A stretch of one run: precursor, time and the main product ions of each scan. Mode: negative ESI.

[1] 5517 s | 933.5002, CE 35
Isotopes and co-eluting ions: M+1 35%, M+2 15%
385.4531  30, 431.0720  39, 451.3484  28, 463.1360  100, 487.4309  47, 533.5166  20, 661.5541  28, 788.8832  59, 799.4073  61, 846.9254  45, 889.8799  32, 913.1023  43, 915.2275  53, 917.5909  26

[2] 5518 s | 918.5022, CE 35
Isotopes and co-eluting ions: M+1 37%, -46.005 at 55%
302.2992  100, 422.7980  61, 561.1746  86, 562.3649  39, 658.2525  56, 659.6622  24, 721.1792  52, 747.4564  33, 786.1585  64, 788.3839  19, 858.1685  54, 879.3058  21, 898.2977  21, 899.0063  27, 900.1700  51

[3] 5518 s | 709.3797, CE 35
279.1981  100, 447.3264  12, 663.0085  11

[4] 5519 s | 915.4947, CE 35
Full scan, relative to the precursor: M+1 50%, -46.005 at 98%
644.4069  14, 700.6575  22, 709.9052  26, 750.5397  15, 848.2669  12, 854.6073  39, 855.6717  13, 869.6859  100, 873.2070  15, 880.4877  12

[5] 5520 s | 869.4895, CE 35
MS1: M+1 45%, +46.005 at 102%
259.1391  4, 277.2716  27, 287.1161  11, 287.9253  3, 305.0535  4, 379.1854  52, 380.1695  22, 397.2219  77, 398.2482  34, 415.1187  15, 416.0829  19, 444.3529  5, 591.2103  49, 592.1520  100, 602.4943  4, 609.2610  19, 610.3016  47, 657.0751  10, 657.9760  44, 675.2376  20, 676.1507  33, 834.2900  4

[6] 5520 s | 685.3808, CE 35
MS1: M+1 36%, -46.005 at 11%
253.0551  6, 259.1941  4, 277.2354  100, 278.3390  26, 279.3270  14, 414.7740  3, 423.2623  3, 441.4930  6, 494.8508  3, 512.7729  22, 513.3807  10, 581.5037  6, 611.3533  3, 620.5247  7, 621.1656  16, 638.2670  4, 639.1370  6, 667.4763  8

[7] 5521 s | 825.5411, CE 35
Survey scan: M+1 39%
545.3210  8, 554.9092  5, 765.5213  100, 804.9901  4

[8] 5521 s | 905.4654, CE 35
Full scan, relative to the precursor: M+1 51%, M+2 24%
288.2319  9, 318.9658  4, 379.2947  4, 397.1726  9, 511.1034  4, 544.1870  15, 575.1138  4, 591.3038  7, 592.2431  18, 609.2452  5, 656.7877  6, 658.2618  7, 676.4529  3, 730.3691  3, 760.4946  7, 780.0250  7, 826.2039  5, 848.9922  6, 870.1871  100, 885.9293  36, 887.3327  11, 888.9861  4

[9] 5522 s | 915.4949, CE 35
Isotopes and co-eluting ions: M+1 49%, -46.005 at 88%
366.8339  15, 477.3087  21, 630.7489  16, 666.0875  11, 722.7589  11, 754.9212  36, 815.6584  46, 854.3981  15, 870.3834  100, 872.2473  14, 882.8467  22, 897.8015  20, 898.4593  25

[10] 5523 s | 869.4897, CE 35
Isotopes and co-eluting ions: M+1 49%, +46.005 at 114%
258.8900  5, 277.1512  47, 278.2282  31, 305.1866  11, 379.1857  98, 380.2941  36, 397.2026  92, 398.2834  34, 415.3807  5, 416.1101  23, 591.2770  100, 592.3215  94, 609.3002  50, 610.3130  57, 657.0746  30, 658.0912  44, 675.1226  21, 676.0938  44, 707.4885  5, 828.1044  6, 832.3163  5, 852.2547  7

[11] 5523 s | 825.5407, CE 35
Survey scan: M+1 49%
495.4092  3, 765.3185  100, 779.3210  6, 805.0485  5

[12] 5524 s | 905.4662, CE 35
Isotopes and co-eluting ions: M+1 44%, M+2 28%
320.1973  8, 379.2095  10, 380.2737  9, 397.1525  19, 425.2483  6, 544.0533  28, 591.1681  7, 591.9885  18, 643.0479  18, 657.1947  12, 658.1057  11, 675.0582  8, 718.8530  12, 782.1171  6, 818.4581  8, 828.3801  10, 870.1110  100, 871.6345  7, 879.3342  6, 885.7501  50, 886.9291  18, 887.9213  11

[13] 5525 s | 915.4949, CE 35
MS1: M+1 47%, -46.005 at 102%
821.0034  34, 870.3801  100, 879.9322  16, 898.3795  10

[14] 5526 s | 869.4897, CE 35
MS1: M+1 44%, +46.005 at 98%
277.2378  30, 278.3243  25, 287.0751  6, 319.7461  6, 379.1256  100, 380.1632  33, 397.2302  78, 398.1002  56, 415.2830  13, 416.1762  10, 566.2050  9, 590.7155  12, 591.4328  61, 592.3062  96, 609.2272  43, 610.2713  40, 657.0351  15, 658.0716  72, 675.2078  32, 676.0536  42, 778.2766  9, 852.4500  18

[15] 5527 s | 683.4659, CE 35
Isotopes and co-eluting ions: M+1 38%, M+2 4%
253.2870  40, 255.2908  100, 279.2085  82, 343.2335  50, 353.2814  8, 423.3282  50, 427.2914  12, 432.1666  8, 483.0105  9, 507.3553  8, 579.6954  13, 620.8969  24, 623.2591  13, 636.9633  14, 637.8583  10, 639.1916  28, 647.5201  11, 649.3309  8, 663.1798  24, 664.7844  18, 665.6614  19, 668.4966  9

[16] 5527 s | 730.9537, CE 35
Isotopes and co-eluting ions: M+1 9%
219.1360  33, 281.1003  97, 331.0668  100, 345.2537  40, 381.1529  55, 382.0516  34, 390.0848  35, 412.4637  41, 469.3959  26, 475.4589  33, 481.1926  78, 483.5020  61, 531.0925  29, 549.0897  36, 666.3355  85, 670.5574  34, 684.2498  97, 687.3333  95, 699.8035  30, 711.2734  46, 712.9567  74, 713.6274  56

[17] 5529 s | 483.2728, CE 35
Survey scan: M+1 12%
152.9784  5, 227.1082  6, 255.2536  100, 465.2976  7

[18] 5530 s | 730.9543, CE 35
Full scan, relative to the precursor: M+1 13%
218.9845  38, 281.1361  46, 330.9688  100, 369.0551  29, 380.8728  34, 383.3242  19, 477.1454  20, 481.0995  36, 489.2879  20, 506.7627  26, 511.3068  21, 573.3401  19, 649.1536  31, 656.7037  29, 661.8813  18, 662.5687  20, 666.3109  21, 672.0892  27, 685.2071  20, 712.3537  28, 713.0810  43, 714.5237  27

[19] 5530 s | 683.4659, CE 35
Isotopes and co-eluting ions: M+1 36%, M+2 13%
255.3006  30, 277.2470  100, 279.3329  14, 343.3356  7, 421.4920  3, 423.3053  10, 427.3998  6, 593.5542  4, 615.5355  4, 621.5870  5, 623.5038  9, 643.1566  5, 648.4610  3, 664.9140  18, 665.5969  6

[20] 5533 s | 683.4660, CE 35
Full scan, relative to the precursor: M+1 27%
253.2570  10, 255.3175  35, 277.2924  100, 279.2803  16, 343.2869  4, 423.2801  12, 429.3323  5, 445.1763  5, 623.3240  4, 649.3870  8, 650.3539  3, 665.4990  5, 666.4955  3

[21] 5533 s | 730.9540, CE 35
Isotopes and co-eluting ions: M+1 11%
279.3321  41, 281.0315  71, 331.1695  65, 381.0281  64, 429.5055  19, 431.3016  20, 451.9544  38, 467.4157  24, 473.3810  20, 481.0503  75, 531.3715  33, 648.4787  25, 650.8066  32, 666.4587  100, 670.8549  18, 672.9059  41, 684.3514  21, 695.4332  18, 698.2784  21, 713.4150  78, 715.4960  16, 728.7144  23

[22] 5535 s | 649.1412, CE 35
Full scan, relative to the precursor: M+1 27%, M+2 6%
269.1223  5, 424.2811  3, 453.4108  4, 459.2979  11, 563.1910  6, 589.2852  3, 593.3372  4, 603.6783  9, 605.1282  100, 607.1514  4, 619.2800  4, 630.2399  7, 631.1198  22, 631.9875  6

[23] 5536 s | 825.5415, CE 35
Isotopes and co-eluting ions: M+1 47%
425.0142  3, 494.3384  3, 544.9279  4, 737.6060  4, 759.3315  3, 761.3345  5, 765.4534  100, 779.5766  6, 793.2790  5, 804.6336  6

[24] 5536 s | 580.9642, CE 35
168.9502  22, 281.1401  61, 293.1765  17, 300.3642  17, 331.1268  18, 381.0409  43, 493.1705  14, 505.7398  26, 508.3489  27, 517.8718  18, 519.5516  18, 520.4897  30, 521.3018  47, 522.8810  35, 523.6395  22, 535.0806  30, 536.4375  100, 537.4938  19, 539.3054  17, 560.9548  27, 562.7886  88, 563.6287  83

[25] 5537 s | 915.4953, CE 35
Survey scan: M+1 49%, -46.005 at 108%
397.1901  27, 429.1948  30, 561.2094  67, 578.6247  17, 591.4977  22, 605.1048  13, 607.0749  25, 735.7196  21, 792.8306  41, 827.1286  100, 835.7292  32, 850.9794  28, 855.3973  16, 856.0999  36, 864.0396  19, 881.4811  30, 889.5550  35, 894.8907  22, 899.6972  93

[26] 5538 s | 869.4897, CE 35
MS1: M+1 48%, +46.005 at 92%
319.0935  11, 380.4286  43, 381.2522  16, 397.3792  65, 398.1718  22, 399.2264  16, 535.4431  13, 571.4526  17, 591.2889  27, 592.3015  51, 593.1889  100, 610.1475  25, 611.1093  28, 657.9567  45, 659.0060  43, 676.1973  22, 677.4103  42, 723.7058  14, 743.2300  16, 825.2885  98, 827.5190  19, 853.7602  21

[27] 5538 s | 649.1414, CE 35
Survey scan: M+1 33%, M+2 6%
296.9785  4, 307.8128  3, 367.1968  4, 463.2620  3, 470.2484  4, 479.4951  4, 491.1930  8, 543.8870  3, 563.1767  6, 568.0862  6, 585.2770  5, 587.3874  6, 591.6157  6, 593.6109  4, 595.4518  3, 603.3129  8, 605.1531  100, 606.6074  9, 613.2444  7, 627.0700  3, 631.5441  28, 633.6990  7

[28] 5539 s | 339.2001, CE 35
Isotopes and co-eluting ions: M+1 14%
183.0207  100, 184.1818  11, 197.0705  4, 197.9886  9, 239.1573  5, 275.2945  6, 277.1839  7, 279.2622  4, 295.2462  27, 296.8452  3, 321.3312  34

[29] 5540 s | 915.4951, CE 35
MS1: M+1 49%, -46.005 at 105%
371.2345  16, 423.3163  100, 441.4891  24, 505.5671  31, 515.4702  98, 537.7375  30, 634.6271  24, 679.5690  50, 689.9788  21, 694.3955  38, 709.3292  43, 724.3458  19, 737.5502  19, 768.3107  31, 817.8722  16, 831.7664  24, 856.9724  34, 857.6357  35, 871.5498  19, 873.1968  43, 881.2330  79, 896.8334  23

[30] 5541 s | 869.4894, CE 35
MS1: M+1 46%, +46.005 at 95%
277.3061  25, 357.3553  18, 361.4003  17, 379.0275  31, 380.1142  46, 387.3330  18, 416.1060  19, 483.4924  18, 511.2386  18, 563.2055  23, 592.1987  70, 593.2038  100, 608.9109  23, 611.3615  44, 656.8971  26, 658.2108  88, 659.2651  85, 675.5390  37, 676.4034  18, 677.2855  51, 759.2696  18, 825.4266  72

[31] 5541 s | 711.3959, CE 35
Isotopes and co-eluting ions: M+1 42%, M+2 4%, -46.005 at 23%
249.1674  8, 279.2133  56, 280.2307  52, 281.2803  8, 415.1902  5, 447.4042  5, 448.4511  4, 449.2955  4, 665.1070  100, 693.5397  7

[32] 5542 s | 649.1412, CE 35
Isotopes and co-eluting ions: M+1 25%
355.4363  3, 451.4009  7, 464.3392  4, 533.2772  6, 585.6329  5, 588.0831  3, 589.2216  3, 603.0695  8, 605.2598  100, 611.9689  5, 630.5218  5, 631.4356  10

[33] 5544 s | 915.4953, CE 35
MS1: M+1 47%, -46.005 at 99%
384.8945  10, 517.3531  23, 535.5532  7, 547.6245  28, 621.0650  57, 637.6088  10, 675.3130  15, 785.3649  44, 815.7645  12, 816.9376  10, 843.2277  25, 855.1542  71, 857.2198  17, 859.1775  11, 871.1028  13, 875.3018  20, 881.0196  31, 896.5204  100, 899.1968  16

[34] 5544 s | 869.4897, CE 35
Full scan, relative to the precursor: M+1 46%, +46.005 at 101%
279.2409  12, 305.2378  12, 379.1221  26, 379.8276  31, 381.1332  43, 397.2289  76, 398.1524  51, 399.1821  21, 415.1616  22, 523.6641  12, 581.3979  17, 592.3294  40, 593.4843  100, 611.2833  54, 656.9731  26, 658.2134  28, 659.2007  93, 677.3619  52, 741.2798  12, 763.1399  21, 825.2661  70, 826.2567  41

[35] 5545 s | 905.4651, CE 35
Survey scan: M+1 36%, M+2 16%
277.1987  13, 379.0837  21, 381.2722  5, 397.1922  16, 415.4812  3, 590.8439  27, 591.4567  4, 609.2166  13, 657.0479  11, 675.1382  15, 693.6634  3, 759.3469  4, 817.8203  10, 860.9443  7, 869.2366  100, 871.6204  14, 877.4426  4, 886.0272  25, 886.7642  3, 887.9321  8

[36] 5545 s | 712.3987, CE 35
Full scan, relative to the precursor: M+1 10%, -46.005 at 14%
249.1220  5, 279.2416  14, 280.3058  20, 433.1053  7, 434.2632  4, 664.1499  4, 665.4819  16, 666.1920  100, 693.0106  10, 693.9262  7, 694.6699  4

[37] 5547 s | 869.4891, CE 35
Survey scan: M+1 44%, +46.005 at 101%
277.2661  33, 305.0868  4, 361.0842  5, 379.0796  55, 397.1929  67, 415.2168  11, 475.0134  4, 591.1235  100, 609.2115  39, 657.1136  47, 675.1583  29, 851.5939  6

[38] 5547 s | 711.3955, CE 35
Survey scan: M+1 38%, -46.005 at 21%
250.1360  4, 279.2948  12, 280.2762  14, 281.1558  12, 433.2214  7, 434.0241  5, 449.3017  4, 459.4786  6, 665.4599  30, 666.3336  100, 693.2065  11

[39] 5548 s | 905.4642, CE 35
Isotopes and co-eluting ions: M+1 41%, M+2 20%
258.8760  5, 277.2808  5, 309.1882  4, 379.3434  12, 397.1878  44, 591.3928  35, 609.2558  18, 657.1634  18, 674.8870  17, 707.3903  12, 714.2188  4, 753.1673  7, 759.8398  13, 801.1852  6, 809.3834  14, 827.5394  5, 859.3159  3, 861.6256  11, 869.2711  100, 886.1869  28, 887.2719  7, 887.8881  17

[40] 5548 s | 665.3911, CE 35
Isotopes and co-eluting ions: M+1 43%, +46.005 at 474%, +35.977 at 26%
197.1679  100, 249.2886  77, 252.9159  18, 415.2008  26, 428.3528  9, 429.4829  19, 433.1345  99, 485.1189  13, 561.4975  7, 585.5286  10, 603.6622  9, 605.3001  26, 606.8896  22, 619.2130  18, 620.7458  20, 621.7271  17, 622.6575  7, 629.4784  12, 644.9785  13, 646.7483  16, 647.4562  68, 648.9894  9

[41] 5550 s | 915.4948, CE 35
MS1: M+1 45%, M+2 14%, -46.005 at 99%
287.2863  11, 297.0765  12, 575.5280  22, 583.3801  35, 683.4712  67, 721.3929  35, 783.3292  18, 830.1426  25, 857.5434  16, 859.7012  14, 869.0273  100, 897.1009  20, 897.9874  18

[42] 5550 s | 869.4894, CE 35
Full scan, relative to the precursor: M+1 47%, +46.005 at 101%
259.0226  3, 277.2998  46, 287.0179  9, 300.8985  6, 319.1784  3, 379.1031  77, 397.1804  100, 415.1477  19, 429.3648  5, 565.3385  5, 591.2527  98, 609.1908  46, 657.0928  52, 674.5485  4, 675.2385  48, 849.2258  3, 851.3625  9

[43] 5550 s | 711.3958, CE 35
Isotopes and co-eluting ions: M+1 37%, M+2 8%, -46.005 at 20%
249.2664  9, 281.3340  8, 433.1987  10, 434.2661  5, 447.4992  3, 665.4407  32, 666.1693  100, 692.9805  10, 693.9334  7, 694.8124  4

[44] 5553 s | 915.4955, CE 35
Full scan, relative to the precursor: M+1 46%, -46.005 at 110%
347.1704  20, 423.6865  35, 506.3063  23, 553.3029  25, 577.1971  48, 614.5200  22, 641.4443  17, 709.4579  35, 733.5214  71, 787.6878  51, 817.1246  31, 829.8726  23, 849.8328  35, 869.1316  100, 869.8419  36, 871.7110  31, 874.8531  45, 879.7015  46, 897.3010  20

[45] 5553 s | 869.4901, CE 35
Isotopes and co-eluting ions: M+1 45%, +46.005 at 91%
277.3011  41, 286.9813  4, 305.1203  6, 379.1866  51, 397.1299  95, 415.1652  13, 443.3071  3, 499.4483  7, 565.1459  5, 590.6781  12, 591.3268  100, 609.2024  39, 657.0151  53, 675.1375  43, 822.8621  4, 851.2431  6

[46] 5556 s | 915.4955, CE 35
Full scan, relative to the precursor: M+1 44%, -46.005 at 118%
277.0579  32, 294.9023  28, 483.4934  100, 525.3882  39, 561.6988  33, 585.3293  14, 699.8129  70, 733.2435  20, 769.6287  43, 855.6902  56, 857.4428  26, 869.3004  14, 896.7220  28, 898.9383  44, 901.3243  30

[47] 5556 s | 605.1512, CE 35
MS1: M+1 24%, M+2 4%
269.0291  76, 270.1355  90, 312.1368  9, 347.2227  8, 437.4052  4, 444.2349  9, 473.2202  12, 474.2753  38, 481.9796  3, 518.7990  3, 546.0556  39, 561.4490  9, 562.7621  9, 564.1491  100, 570.2299  4, 587.5910  12, 588.4125  9

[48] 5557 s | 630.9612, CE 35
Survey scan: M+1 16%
199.1551  84, 219.1680  21, 269.0123  35, 281.3217  31, 318.8398  20, 331.1516  77, 381.0953  63, 405.1558  20, 430.9739  24, 442.3772  24, 449.1852  22, 475.1436  35, 481.2909  27, 545.3270  22, 563.1606  100, 583.6407  29, 585.2942  78, 585.9626  19, 587.2687  60, 602.6443  23, 612.2911  94, 613.2939  39

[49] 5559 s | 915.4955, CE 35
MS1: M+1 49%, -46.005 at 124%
435.2966  18, 436.3196  56, 482.3492  60, 543.1789  25, 634.5613  50, 779.1498  43, 831.7048  56, 836.4810  66, 844.4285  90, 856.8193  98, 869.7442  34, 870.4329  20, 871.9195  25, 880.6623  52, 884.4630  100, 898.6686  34

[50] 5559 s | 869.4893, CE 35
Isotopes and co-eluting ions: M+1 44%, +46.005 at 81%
277.3250  30, 287.2102  6, 379.2025  77, 379.9722  28, 397.0094  81, 398.0245  48, 415.0397  15, 416.1702  15, 454.1107  8, 525.3192  6, 591.1982  39, 592.2169  100, 610.1686  39, 656.9515  9, 658.1714  73, 675.6016  28, 676.4119  60, 692.7127  9, 804.5961  7, 824.2247  21, 826.8178  8, 852.3318  23

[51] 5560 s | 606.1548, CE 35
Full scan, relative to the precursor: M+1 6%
269.0853  62, 270.1771  58, 304.2764  3, 311.0031  4, 312.0387  3, 348.4159  3, 444.1774  4, 473.4143  14, 474.2062  32, 545.3628  3, 546.1429  38, 559.9276  4, 561.4459  3, 562.9153  17, 564.1847  100, 570.3974  4, 587.8621  12

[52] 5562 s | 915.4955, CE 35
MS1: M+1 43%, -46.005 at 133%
529.0447  43, 666.9084  100, 727.3798  58, 831.3464  47, 835.8385  40, 871.7432  34, 878.7470  17, 879.4769  64, 898.0670  55

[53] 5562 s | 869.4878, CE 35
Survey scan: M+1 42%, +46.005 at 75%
277.1447  40, 379.0881  93, 380.1826  45, 397.0811  100, 398.0649  36, 415.3056  14, 416.3909  28, 485.0049  16, 591.1208  47, 592.0789  48, 609.3585  15, 610.1474  73, 657.3149  71, 658.1863  57, 660.1262  15, 675.0943  15, 676.0383  31, 824.5043  20, 830.7985  18, 849.9066  20, 851.7108  24, 852.8535  33

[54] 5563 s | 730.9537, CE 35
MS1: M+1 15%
280.8849  100, 298.1467  23, 331.1673  30, 381.0009  42, 386.8663  31, 450.3754  23, 460.0898  20, 475.4744  21, 481.1676  68, 531.1901  91, 582.3258  30, 583.5197  43, 605.3159  41, 646.1961  41, 652.0034  23, 656.1737  34, 657.4186  24, 684.4249  38, 686.6022  54, 687.3947  40, 712.9460  73, 713.6782  19

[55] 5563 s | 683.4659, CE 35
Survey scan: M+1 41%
253.3182  16, 255.2041  52, 277.2522  100, 279.1802  25, 312.2646  3, 423.0848  27, 445.3427  9, 447.7119  4, 523.5685  3, 525.6542  5, 555.5789  5, 599.3485  5, 622.9421  7, 623.5805  4, 637.2966  6, 643.3055  3, 665.5917  5

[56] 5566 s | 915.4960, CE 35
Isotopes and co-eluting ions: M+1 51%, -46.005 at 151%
431.3393  65, 498.2374  50, 565.2793  24, 585.8443  69, 675.8660  100, 732.7607  31, 776.2675  41, 800.3460  65, 806.1135  48, 811.7679  79, 814.3939  15, 842.6349  38, 869.6545  24

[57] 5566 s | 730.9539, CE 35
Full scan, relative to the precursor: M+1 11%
219.1404  16, 280.9243  72, 331.0216  31, 338.2278  13, 375.2025  13, 381.1805  29, 439.4557  13, 489.4606  16, 531.2501  26, 582.6954  16, 613.9567  19, 625.9558  27, 646.3802  19, 666.5971  25, 667.7376  25, 670.4578  32, 675.2242  16, 685.0215  25, 686.6686  17, 711.4241  19, 712.0927  54, 713.3177  100

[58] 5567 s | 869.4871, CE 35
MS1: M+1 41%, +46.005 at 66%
260.1294  17, 277.2894  42, 288.0960  15, 305.0103  39, 305.9403  16, 349.2343  20, 379.3104  100, 380.4151  42, 397.1441  69, 398.1211  45, 500.9051  17, 543.5311  13, 591.3852  34, 592.1296  91, 609.4017  24, 610.2371  42, 641.5389  12, 658.1215  100, 765.5965  22, 824.0248  15, 825.7586  16, 834.6391  14

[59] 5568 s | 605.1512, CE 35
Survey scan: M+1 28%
269.0997  100, 311.1201  4, 443.1535  5, 473.1491  37, 545.1711  33, 563.1949  65, 587.3787  3

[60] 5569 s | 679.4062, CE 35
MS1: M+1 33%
211.1493  100, 249.1558  69, 253.2632  6, 279.3249  7, 415.4926  10, 429.2053  50, 447.2412  67, 485.1104  8, 496.4997  6, 592.7596  5, 597.2468  7, 599.5967  6, 605.1503  11, 619.2831  15, 625.6382  8, 633.4443  7, 635.0029  85, 643.7132  6, 651.4739  7, 659.6597  20, 660.6772  6, 661.4868  8

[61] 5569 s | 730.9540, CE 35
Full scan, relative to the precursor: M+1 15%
219.0852  48, 269.1724  50, 279.3183  94, 281.1066  100, 319.0009  53, 377.8718  33, 423.3845  35, 431.0245  99, 462.2087  44, 475.5251  76, 479.4178  32, 516.7881  38, 531.1335  42, 586.9009  42, 632.1571  61, 632.8251  39, 668.6008  33, 684.3834  63, 685.0838  88, 688.4044  50, 711.9146  50, 713.4427  81

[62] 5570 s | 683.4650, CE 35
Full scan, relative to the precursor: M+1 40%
253.2611  8, 277.2965  100, 279.2677  18, 423.1768  19, 446.2250  5, 447.2296  5, 563.2967  3, 594.4384  5, 607.0782  4, 611.3398  4, 624.8408  5, 639.4125  6, 648.6353  4, 665.5126  7

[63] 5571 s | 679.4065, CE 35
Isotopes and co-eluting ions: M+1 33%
211.1953  92, 249.2207  100, 253.1457  9, 415.3480  14, 423.2418  5, 429.3524  62, 447.2922  54, 467.2224  11, 485.1795  13, 589.2517  10, 594.5469  5, 597.4059  5, 605.2166  17, 610.8240  7, 614.9008  7, 619.7501  12, 632.6382  12, 633.3696  6, 635.2957  56, 660.8550  16, 661.6726  33, 663.2297  7

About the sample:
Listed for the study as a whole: Petroselinum crispum, blank sample
Acquired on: LTQ-FT (Thermo Fisher Scientific)
This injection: organism: Petroselinum crispum; tissue: shoot; cultivar: Paramount
Title: LC-MS analysis of parsley
Accession: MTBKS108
